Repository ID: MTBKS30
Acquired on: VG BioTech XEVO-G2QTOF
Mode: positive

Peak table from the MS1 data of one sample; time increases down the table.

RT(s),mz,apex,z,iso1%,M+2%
47,626.885,4.1e2,-,-,-
47,415.876,3.8e2,-,-,-
47,955.821,4.2e2,-,-,-
47,453.895,3.9e2,-,-,-
47,272.946,4.6e2,-,-,-
48,266.927,6.7e2,-,-,-
48,520.833,6.3e2,-,-,-
48,353.884,4.8e2,-,-,-
48,548.833,4.3e2,-,-,-
48,436.858,8.2e2,1,43,-
48,408.857,4.0e2,-,-,-
48,438.865,4.5e2,-,-,-
48,405.836,5.4e2,-,-,-
48,856.671,3.6e2,-,-,-
48,686.731,6.2e2,1,51,83
48,522.806,5.9e2,-,-,-
48,770.694,5.9e2,-,-,-
48,239.905,4.1e2,-,-,-
48,492.791,6.7e2,-,-,-
49,1024.577,4.7e2,-,-,-
49,1108.536,4.1e2,-,-,-
49,492.803,3.9e2,-,-,-
49,826.632,8.1e2,1,24,39
49,1078.533,5.8e2,1,55,40
49,996.564,5.5e2,-,-,-
49,1076.538,4.2e2,1,39,-
49,1078.509,5.1e2,-,-,-
49,742.653,3.8e2,-,-,-
49,576.759,3.8e2,-,-,-
49,909.596,3.8e2,-,-,-
49,574.760,1.1e3,-,-,-
49,824.639,9.0e2,-,-,-
49,908.604,7.2e2,-,-,-
49,910.589,6.6e2,-,-,-
49,994.570,6.3e2,-,-,-
49,912.598,4.8e2,-,-,-
49,992.564,4.3e2,-,-,-
49,1330.389,4.2e2,-,-,-
49,1162.500,3.9e2,-,-,-
49,1246.437,3.8e2,-,-,-
49,978.544,3.6e2,1,98,80
49,824.632,9.0e2,-,-,-
49,656.695,6.8e2,-,-,-
49,994.551,5.6e2,-,-,-
49,1146.468,4.0e2,1,97,-
49,1248.453,3.6e2,-,-,-
49,376.806,9.3e2,-,-,-
49,1076.523,4.4e2,-,-,-
49,1274.401,4.0e2,-,-,-
49,1104.482,3.9e2,-,-,-
49,1105.499,3.9e2,-,-,-
49,1189.445,3.7e2,-,-,-
49,658.724,6.8e2,-,-,-
49,1257.404,3.8e2,-,-,-
49,992.534,3.6e2,-,-,-
49,1021.529,3.6e2,1,85,-
49,274.875,7.4e2,-,-,-
49,1216.415,6.7e2,1,53,46
49,442.794,5.7e2,-,-,-
49,1006.511,5.6e2,1,40,-
49,1342.371,4.0e2,1,65,-
49,1218.451,3.9e2,-,-,-
49,190.912,3.7e2,-,-,-
49,1426.308,3.6e2,-,-,-
49,796.605,8.8e2,-,-,-
49,1130.446,6.6e2,1,52,-
49,1050.494,6.1e2,-,-,-
49,1089.476,4.8e2,1,107,-
49,1215.413,4.4e2,-,-,-
49,1300.396,3.8e2,-,-,-
50,962.532,9.9e2,1,64,-
50,212.850,6.4e2,-,-,-
50,1005.524,5.7e2,-,-,-
50,630.692,5.0e2,-,-,-
50,922.558,4.1e2,-,-,-
50,1383.341,3.9e2,1,131,-
50,1049.500,3.9e2,-,-,-
50,1213.427,3.7e2,1,116,58
50,1047.484,3.6e2,-,-,-
50,526.760,6.2e2,-,-,-
50,714.664,4.8e2,-,-,-
50,1131.465,4.5e2,-,-,-
50,1294.380,4.3e2,-,-,-
50,1122.443,6.3e2,-,-,-
50,958.517,5.0e2,-,-,-
50,1085.471,4.8e2,1,73,-
50,882.568,4.7e2,-,-,-
50,1290.357,3.9e2,-,-,-
50,1206.398,5.0e2,1,43,57
50,872.545,4.1e2,-,-,-
50,788.581,4.1e2,-,-,-
50,786.583,9.0e2,-,-,-
50,784.592,7.1e2,-,-,-
50,1038.471,6.1e2,-,-,-
50,1043.479,5.8e2,-,-,-
50,1000.495,4.5e2,1,90,-
50,1374.308,4.5e2,-,-,-
50,1042.470,4.3e2,-,-,-
50,351.883,4.1e2,-,-,-
50,704.633,4.0e2,-,-,-
50,616.665,1.0e3,-,-,-
50,870.538,8.2e2,-,-,-
50,702.625,8.1e2,-,-,-
50,364.781,6.4e2,-,-,-
50,618.663,9.3e2,-,-,-
50,868.546,8.3e2,-,-,-
50,452.741,8.1e2,-,-,-
50,601.772,5.5e2,-,-,-
50,1028.450,4.0e2,-,-,-
50,616.670,1.0e3,-,-,-
50,700.629,8.5e2,-,-,-
50,952.513,8.5e2,-,-,-
50,776.558,7.8e2,-,-,-
50,198.856,7.2e2,-,-,-
50,944.470,5.6e2,-,-,-
50,349.887,8.7e2,-,-,-
50,438.711,8.3e2,-,-,-
50,366.778,6.3e2,-,-,-
50,692.595,5.1e2,-,-,-
50,862.511,4.2e2,-,-,-
50,610.639,4.0e2,-,-,-
50,942.485,3.8e2,-,-,-
50,860.532,3.8e2,-,-,-
51,306.953,1.0e3,-,-,-
51,265.927,7.6e2,-,-,-
51,692.607,5.7e2,-,-,-
51,608.633,5.6e2,-,-,-
51,944.490,4.7e2,-,-,-
51,778.555,4.3e2,-,-,-
51,774.554,4.1e2,-,-,-
51,850.487,3.7e2,-,-,-
51,440.712,8.5e2,-,-,-
51,598.607,3.9e2,-,-,-
51,390.912,9.9e2,-,-,-
51,516.641,1.0e3,-,-,-
51,165.968,9.6e2,-,-,-
51,380.883,4.5e2,-,-,-
51,274.787,4.0e2,-,-,-
51,339.859,3.7e2,-,-,-
51,183.961,9.3e2,-,-,-
51,346.720,6.1e2,-,-,-
51,260.759,6.1e2,-,-,-
51,195.979,6.1e2,-,-,-
51,338.686,5.6e2,-,-,-
51,296.922,4.3e2,-,-,-
51,296.919,4.9e2,-,-,-
51,397.770,4.6e2,-,-,-
51,395.773,4.5e2,-,-,-
51,370.854,3.7e2,-,-,-
51,323.842,9.0e2,-,-,-
51,175.120,7.7e2,-,-,-
51,411.793,6.6e2,-,-,-
51,249.909,4.1e2,-,-,-
51,222.030,3.9e2,-,-,-
51,334.695,7.2e2,-,-,-
51,173.129,6.9e2,-,-,-
51,214.842,6.0e2,-,-,-
51,187.030,5.1e2,-,-,-
51,382.083,4.3e2,-,-,-
51,171.017,4.2e2,-,-,-
51,168.007,3.7e2,-,-,-
52,409.791,3.8e2,-,-,-
52,263.927,9.0e2,-,-,-
52,304.150,6.9e2,-,-,-
52,184.077,5.6e2,-,-,-
52,120.065,4.0e2,-,-,-
52,383.843,6.7e2,-,-,-
52,116.036,5.3e2,-,-,-
52,432.920,4.4e2,-,-,-
52,446.936,4.0e2,-,-,-
52,106.050,3.9e2,-,-,-
52,397.857,6.7e2,-,-,-
52,394.982,3.8e2,-,-,-
52,225.972,5.1e2,-,-,-
52,109.029,9.5e2,-,-,-
52,81.035,5.2e2,-,-,-
52,298.994,4.0e2,-,-,-
52,181.069,6.2e2,-,-,-
52,163.062,3.7e2,-,-,-
53,214.060,8.5e2,-,-,-
53,142.086,4.7e2,-,-,-
53,184.073,7.7e2,-,-,-
53,279.049,3.9e2,-,-,-
53,142.089,3.8e2,-,-,-
53,423.941,4.4e2,-,-,-
53,285.014,4.3e2,-,-,-
53,399.149,3.9e2,-,-,-
53,176.103,7.9e2,-,-,-
53,174.890,5.6e2,-,-,-
53,128.950,4.6e2,-,-,-
53,85.030,4.2e2,-,-,-
53,290.970,5.8e2,-,-,-
53,120.066,5.5e2,-,-,-
53,174.899,6.3e2,-,-,-
53,134.082,5.0e2,-,-,-
53,131.034,3.8e2,-,-,-
53,143.081,5.3e2,-,-,-
54,455.123,4.4e2,-,-,-
54,357.249,3.6e2,-,-,-
54,290.966,6.3e2,1,23,-
